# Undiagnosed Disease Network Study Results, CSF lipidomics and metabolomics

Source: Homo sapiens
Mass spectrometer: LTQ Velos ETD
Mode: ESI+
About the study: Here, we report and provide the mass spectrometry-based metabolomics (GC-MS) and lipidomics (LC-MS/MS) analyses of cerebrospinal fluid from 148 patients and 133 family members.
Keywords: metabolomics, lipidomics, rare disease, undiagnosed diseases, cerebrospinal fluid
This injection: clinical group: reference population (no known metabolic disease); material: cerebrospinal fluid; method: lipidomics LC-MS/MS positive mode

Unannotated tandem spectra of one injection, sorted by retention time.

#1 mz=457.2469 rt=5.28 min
# mz|I(rel)
123.0419|3
133.0863|4
156.1387|22
157.1419|4
213.0086|100
325.1634|6
401.0330|7
457.2446|12

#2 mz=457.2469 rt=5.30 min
# mz|I(rel)
156.1966|15
213.0102|44
253.1296|5
325.1818|9
369.1949|14
383.1232|9
390.2286|100
391.0098|5
397.2558|20
398.0811|5
399.1479|9
400.1458|7
401.0469|26
413.1544|12
415.1264|6
421.1006|8
439.2480|45
440.3008|11

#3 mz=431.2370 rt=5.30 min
# mz|I(rel)
189.0318|22
245.0947|84
263.0475|9
301.1573|9
319.1103|56
375.1735|100

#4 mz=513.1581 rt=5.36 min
# mz|I(rel)
177.0318|4
189.0318|4
213.0087|100
245.0947|5
401.0330|14
457.0959|70
513.1588|10

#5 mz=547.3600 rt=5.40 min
# mz|I(rel)
417.2485|10
426.4037|9
459.3401|10
469.1581|7
470.3464|8
487.3195|51
488.3296|12
489.3104|23
498.9605|8
500.0306|8
503.1852|17
511.3227|7
528.6910|8
529.4280|80
530.3676|100
538.7080|14
541.1877|40
541.8539|7

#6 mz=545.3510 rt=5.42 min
# mz|I(rel)
272.3291|14
328.1306|12
405.4631|11
419.3486|16
429.5219|13
445.2970|20
454.2937|14
459.2778|62
478.8192|55
485.3841|34
487.2268|39
503.3858|13
510.5081|10
523.7630|14
527.4888|34
528.3788|27
536.9238|17
545.3564|100

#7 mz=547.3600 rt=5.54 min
# mz|I(rel)
229.1355|6
404.4633|7
431.1587|8
447.4019|9
459.2491|8
470.3285|7
475.5397|8
487.2439|51
488.3511|19
489.2188|12
503.2992|7
512.2518|6
528.5405|10
529.3676|100
530.3590|85
538.2219|75
538.9934|22
541.0859|12

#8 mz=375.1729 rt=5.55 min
# mz|I(rel)
263.0480|59
319.1107|100
375.1741|50

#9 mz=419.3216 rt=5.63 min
# mz|I(rel)
133.0844|4
134.0908|3
162.1111|22
163.1173|45
190.0840|7
191.0902|90
192.0962|100
208.1167|5
209.1228|63
372.3107|5
373.3166|7

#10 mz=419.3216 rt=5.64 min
# mz|I(rel)
163.1154|6
191.1107|14
192.0945|12
208.2218|12
209.0973|100
372.3066|7
373.3019|11
400.3301|17
401.3166|27

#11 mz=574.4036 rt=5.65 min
# mz|I(rel)
366.6997|5
378.7596|6
381.1838|9
389.7274|7
396.0913|8
400.7875|11
410.9756|5
425.3756|6
433.7120|7
497.4359|8
502.9484|7
520.5675|42
524.7929|100
548.3289|8
556.3880|55
557.4219|38
559.4396|8
565.8694|7

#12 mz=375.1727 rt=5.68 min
# mz|I(rel)
263.0478|46
319.1105|100
375.1738|59

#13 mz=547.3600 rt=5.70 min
# mz|I(rel)
475.2856|10
487.2510|8
488.3683|4
529.3239|21
530.3631|16
538.2029|100
538.8880|23

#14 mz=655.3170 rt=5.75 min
# mz|I(rel)
181.0266|7
283.1102|8
313.1210|22
369.1839|40
487.1293|10
543.1925|93
599.2554|100
655.3183|33

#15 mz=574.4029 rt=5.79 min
# mz|I(rel)
396.0642|7
422.8174|7
425.3057|7
451.3885|9
452.4377|8
455.0341|6
497.4169|11
503.1079|11
514.1346|6
520.5452|41
524.7311|67
538.3624|6
539.2874|7
548.2799|8
555.5620|10
556.4081|100
557.3489|47
565.8038|6

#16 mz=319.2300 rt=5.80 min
# mz|I(rel)
215.1120|3
231.2222|3
233.1095|59
245.1662|3
259.1557|7
263.0310|100
273.2465|6
283.1771|5
301.2146|65

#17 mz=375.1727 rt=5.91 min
# mz|I(rel)
263.0478|48
319.1105|100
375.1738|61

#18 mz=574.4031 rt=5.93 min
# mz|I(rel)
431.2693|7
472.5517|8
481.1806|100
481.9380|23
487.5232|29
488.5145|15
497.3846|31
507.4470|9
508.4816|7
511.8085|7
513.0103|7
516.1439|7
519.3122|8
539.3329|12
548.2295|14
556.5095|22
557.3785|24
565.8571|13

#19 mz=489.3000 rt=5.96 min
# mz|I(rel)
376.1667|6
377.1351|9
431.3877|5
432.2238|41
433.1879|100
471.2888|45
472.2945|66

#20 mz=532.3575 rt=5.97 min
# mz|I(rel)
431.2241|21
487.2923|95
515.3350|100

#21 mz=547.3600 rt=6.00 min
# mz|I(rel)
320.9554|6
335.2784|11
364.8806|8
459.2368|11
475.8557|7
481.1050|24
487.2890|98
488.3239|31
489.3501|15
497.7883|8
512.1015|8
517.7269|7
528.5117|9
529.4044|78
530.4166|100
538.2904|27
539.0394|16
541.2897|23

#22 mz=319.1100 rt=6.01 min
# mz|I(rel)
263.0195|100
301.1959|14

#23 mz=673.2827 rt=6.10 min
# mz|I(rel)
198.9929|6
331.0871|17
387.1502|20
505.0957|23
561.1587|100
617.2209|69
673.2841|13

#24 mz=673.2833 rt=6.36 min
# mz|I(rel)
198.9928|7
331.0870|17
387.1502|20
505.0957|22
561.1586|100
617.2209|70
673.2842|14

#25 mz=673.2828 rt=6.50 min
# mz|I(rel)
198.9928|6
331.0869|17
387.1501|20
505.0956|22
561.1586|100
617.2208|69
673.2841|14

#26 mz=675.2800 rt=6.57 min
# mz|I(rel)
200.9898|6
333.0844|16
388.1536|3
389.1475|18
506.0998|3
507.0935|21
561.1599|3
562.1624|15
563.1566|100
618.2252|9
619.2195|72
675.2834|14

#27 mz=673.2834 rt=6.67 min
# mz|I(rel)
198.9929|6
331.0872|17
387.1504|20
505.0959|23
561.1590|100
617.2213|69
673.2845|14

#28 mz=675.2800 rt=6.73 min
# mz|I(rel)
200.9898|5
333.0845|14
388.1540|3
389.1475|19
506.1001|4
507.0934|21
561.1594|5
562.1622|18
563.1567|100
618.2252|12
619.2196|68
675.2831|14

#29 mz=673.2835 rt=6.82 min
# mz|I(rel)
198.9930|6
331.0874|18
387.1506|20
505.0962|22
561.1592|100
617.2216|70
673.2847|14

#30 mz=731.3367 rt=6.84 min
# mz|I(rel)
623.7614|3
633.4219|3
654.4044|5
671.3772|5
673.3190|100
674.0970|3
675.2221|7
711.8673|5
713.4810|21
714.5286|13
731.3437|34
